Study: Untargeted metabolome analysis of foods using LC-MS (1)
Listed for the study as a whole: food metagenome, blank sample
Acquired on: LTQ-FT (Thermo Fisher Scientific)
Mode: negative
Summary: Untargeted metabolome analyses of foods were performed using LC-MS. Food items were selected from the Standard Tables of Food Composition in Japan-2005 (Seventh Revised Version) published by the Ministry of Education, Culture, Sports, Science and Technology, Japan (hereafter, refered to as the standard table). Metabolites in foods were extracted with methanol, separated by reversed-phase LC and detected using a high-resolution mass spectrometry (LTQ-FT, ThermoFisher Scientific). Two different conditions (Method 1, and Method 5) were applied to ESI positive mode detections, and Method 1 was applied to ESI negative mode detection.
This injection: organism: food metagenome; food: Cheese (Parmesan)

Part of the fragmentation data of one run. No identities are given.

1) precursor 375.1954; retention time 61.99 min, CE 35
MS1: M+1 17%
[244.1452,100]; [130.0195,35]; [331.2656,21]; [226.1367,16]; [261.2649,10]; [357.2124,7]; [327.2782,7]; [148.0012,6]; [330.2549,5]; [178.1429,5]; [228.0836,3]; [208.1533,3]; [332.3181,3]

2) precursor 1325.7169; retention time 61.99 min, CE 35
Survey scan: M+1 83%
[1210.7229,100]; [1307.6533,59]; [1104.5846,14]; [1096.5286,11]; [721.5190,7]; [836.4153,6]; [1192.6768,4]; [983.5765,4]; [602.4388,4]; [867.5293,3]; [1000.5115,3]; [884.4218,3]

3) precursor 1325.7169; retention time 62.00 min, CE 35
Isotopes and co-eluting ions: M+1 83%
[1210.6206,100]; [1307.5585,64]; [1211.6201,60]; [1308.5642,42]; [1104.5691,13]; [1105.7181,10]; [721.4307,6]; [1192.6874,6]; [836.5209,5]; [1096.5428,5]; [602.4256,4]; [1193.7439,4]; [1000.4799,3]; [1097.6443,3]

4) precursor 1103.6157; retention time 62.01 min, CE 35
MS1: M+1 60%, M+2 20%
[1059.6167,100]

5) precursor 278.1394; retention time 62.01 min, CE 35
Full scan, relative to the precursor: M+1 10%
[217.1440,100]; [218.1264,94]; [216.1071,58]; [262.1238,53]; [142.0006,45]; [143.0351,39]; [261.1187,27]; [129.9973,26]; [130.9950,25]; [144.0307,22]; [146.9585,16]; [147.9324,16]; [132.0103,16]; [188.9572,11]

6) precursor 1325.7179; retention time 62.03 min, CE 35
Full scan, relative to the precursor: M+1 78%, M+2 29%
[1210.6019,100]; [1307.5764,62]; [1104.6155,14]; [1096.5198,9]; [836.5474,8]; [1192.5818,6]; [721.5135,5]; [602.4834,3]; [983.4640,3]; [867.4978,3]; [732.4611,2]

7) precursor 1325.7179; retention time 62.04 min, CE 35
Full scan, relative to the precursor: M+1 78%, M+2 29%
[1210.6335,100]; [1211.7382,68]; [1307.6008,63]; [1308.6630,48]; [1104.6400,12]; [1096.6055,8]; [1105.6295,8]; [836.5153,7]; [1192.5310,7]; [1097.7490,5]; [721.4587,4]; [602.4324,4]; [732.5127,4]; [1193.6567,4]

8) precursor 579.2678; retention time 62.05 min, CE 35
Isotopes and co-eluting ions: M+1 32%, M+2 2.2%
[278.1254,100]; [279.2494,13]; [561.3468,5]; [216.1257,5]; [562.1201,2]

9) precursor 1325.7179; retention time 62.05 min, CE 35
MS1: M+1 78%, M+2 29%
[1211.5472,100]; [1308.5947,63]; [1212.6801,24]; [1309.6213,18]; [1105.6465,9]; [1097.5867,8]; [1193.4346,5]; [722.4540,3]; [1104.8665,3]; [837.4283,3]; [721.4250,3]; [836.4715,2]; [1106.6311,2]; [1096.7439,2]

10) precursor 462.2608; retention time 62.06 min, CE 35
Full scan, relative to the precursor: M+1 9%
[242.1582,100]; [418.3734,14]; [426.2336,14]; [287.1337,13]; [427.3159,11]; [330.9399,8]; [329.3480,8]; [235.1676,7]; [163.9893,6]; [400.3749,5]; [208.2375,4]; [216.2719,4]; [390.4161,3]; [346.3358,3]

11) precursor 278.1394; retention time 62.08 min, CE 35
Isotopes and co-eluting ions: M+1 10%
[216.1013,100]; [142.1069,41]; [130.0066,32]; [260.1225,29]; [147.0197,18]; [113.9631,3]

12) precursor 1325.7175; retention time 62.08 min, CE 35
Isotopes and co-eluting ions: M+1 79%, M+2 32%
[1210.6592,100]; [1307.6357,68]; [1211.6826,59]; [1308.5903,37]; [1104.5968,12]; [1105.6379,8]; [836.5642,7]; [1096.5427,7]; [721.4242,6]; [1192.6345,5]; [1097.5580,5]; [732.5497,4]; [602.3864,3]; [1193.7249,3]

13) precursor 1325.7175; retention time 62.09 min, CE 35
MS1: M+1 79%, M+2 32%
[1211.6921,100]; [1308.5657,76]; [1212.6688,48]; [1309.7174,42]; [1210.9927,34]; [1105.6625,10]; [1106.5938,8]; [984.6038,7]; [1097.5874,7]; [1193.7980,6]; [1098.5647,5]; [1104.8058,5]; [722.5750,5]; [733.5183,4]

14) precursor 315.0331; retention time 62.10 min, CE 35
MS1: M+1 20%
[235.0885,100]; [236.2076,3]; [297.0794,2]

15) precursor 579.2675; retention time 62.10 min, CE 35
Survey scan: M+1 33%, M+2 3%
[278.2485,100]; [279.2614,20]; [311.2905,6]; [561.4295,5]; [216.1389,5]; [562.3410,4]

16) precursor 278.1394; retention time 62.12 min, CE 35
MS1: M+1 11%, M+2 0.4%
[216.1650,100]; [142.0409,39]; [130.0676,34]; [260.1979,27]; [146.9746,15]; [114.0224,4]

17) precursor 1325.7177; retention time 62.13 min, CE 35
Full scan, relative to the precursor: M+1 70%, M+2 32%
[1211.6895,100]; [1308.5609,73]; [1212.6158,55]; [1309.6289,31]; [1211.0615,25]; [1105.5615,15]; [1097.5454,8]; [1106.7815,6]; [1098.5632,6]; [837.5480,5]; [602.6273,4]; [1193.8846,4]; [721.4305,3]; [722.4435,3]

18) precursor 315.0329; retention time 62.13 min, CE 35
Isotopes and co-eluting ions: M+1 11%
[235.0891,100]; [236.1497,2]; [297.2611,2]

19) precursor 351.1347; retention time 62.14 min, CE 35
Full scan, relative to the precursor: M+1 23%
[289.1365,100]; [222.1106,85]; [215.1598,52]; [203.1226,39]; [307.1938,36]; [333.1304,28]; [160.0144,11]; [204.1245,9]; [146.9697,7]; [171.9938,7]; [315.0558,6]; [270.9841,4]; [305.3677,4]; [314.0707,4]

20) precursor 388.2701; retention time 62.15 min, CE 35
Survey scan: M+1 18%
[370.3395,100]; [352.1587,95]; [350.2197,67]; [344.2288,48]; [342.2962,38]; [351.2838,21]; [353.1697,15]; [278.3044,13]; [345.0172,11]; [322.3543,10]; [161.8777,7]; [315.2684,7]; [233.1761,7]; [371.1557,6]

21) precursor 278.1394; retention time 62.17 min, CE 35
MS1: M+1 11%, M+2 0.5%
[216.1081,100]; [141.9720,39]; [260.2089,34]; [130.0768,33]; [147.0124,18]; [114.0958,4]

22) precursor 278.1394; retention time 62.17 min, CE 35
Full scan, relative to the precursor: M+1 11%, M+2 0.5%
[216.1283,100]; [142.0241,42]; [130.0549,39]; [260.1427,33]; [217.1075,29]; [146.9835,17]; [261.2064,10]; [131.1069,6]; [143.1484,6]; [148.0761,3]; [114.0310,3]; [169.1695,3]

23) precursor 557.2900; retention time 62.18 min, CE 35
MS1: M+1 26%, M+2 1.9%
[278.2044,100]; [521.6892,5]; [216.1429,3]; [539.5012,3]; [430.3461,2]; [513.4237,2]

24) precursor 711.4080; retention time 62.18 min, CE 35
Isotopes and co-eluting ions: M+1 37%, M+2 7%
[439.3467,100]; [385.2770,34]; [367.3338,5]; [271.2394,4]; [498.4157,2]; [499.2231,2]

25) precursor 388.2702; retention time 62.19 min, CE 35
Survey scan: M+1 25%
[370.2500,100]; [352.2181,61]; [350.0787,42]; [344.2354,39]; [342.3268,32]; [371.1615,26]; [353.0514,19]; [308.3502,13]; [324.7906,8]; [142.1100,6]; [307.3689,5]; [264.2130,5]; [344.8661,5]; [334.2917,5]

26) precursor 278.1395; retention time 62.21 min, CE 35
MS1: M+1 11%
[216.1219,100]; [217.1308,57]; [142.0201,47]; [130.0757,38]; [260.1331,34]; [146.9693,19]; [261.2287,16]; [130.9914,10]; [143.1512,9]; [147.9678,6]; [113.9926,3]; [169.0010,3]

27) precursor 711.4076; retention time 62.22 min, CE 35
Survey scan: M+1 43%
[439.3693,100]; [385.2495,32]; [367.2542,7]; [271.1599,4]; [243.1591,2]; [569.3748,2]

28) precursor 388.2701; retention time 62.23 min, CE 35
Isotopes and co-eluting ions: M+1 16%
[352.1712,100]; [370.3402,87]; [350.2092,76]; [344.1688,37]; [371.3214,19]; [342.0669,11]; [306.2154,7]; [210.0215,6]; [152.0775,5]; [142.1594,5]; [345.1517,5]; [353.1169,4]; [240.9458,4]; [316.8260,4]

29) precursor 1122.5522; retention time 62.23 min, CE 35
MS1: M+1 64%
[1104.5094,100]; [957.4325,31]; [746.4298,23]; [913.4282,16]; [733.4749,14]; [374.2600,9]; [489.3763,8]; [747.4545,8]; [715.4128,5]; [875.5333,4]; [632.4188,4]; [1060.5806,3]; [929.5551,3]; [1005.4154,3]

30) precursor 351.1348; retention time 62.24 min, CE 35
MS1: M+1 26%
[289.1241,100]; [222.1115,77]; [215.1663,53]; [203.1707,49]; [333.1950,40]; [307.2173,33]; [160.0361,14]; [203.9985,9]; [147.0269,9]; [234.1554,8]; [172.1197,7]; [315.0910,5]; [305.2090,5]; [190.1683,3]
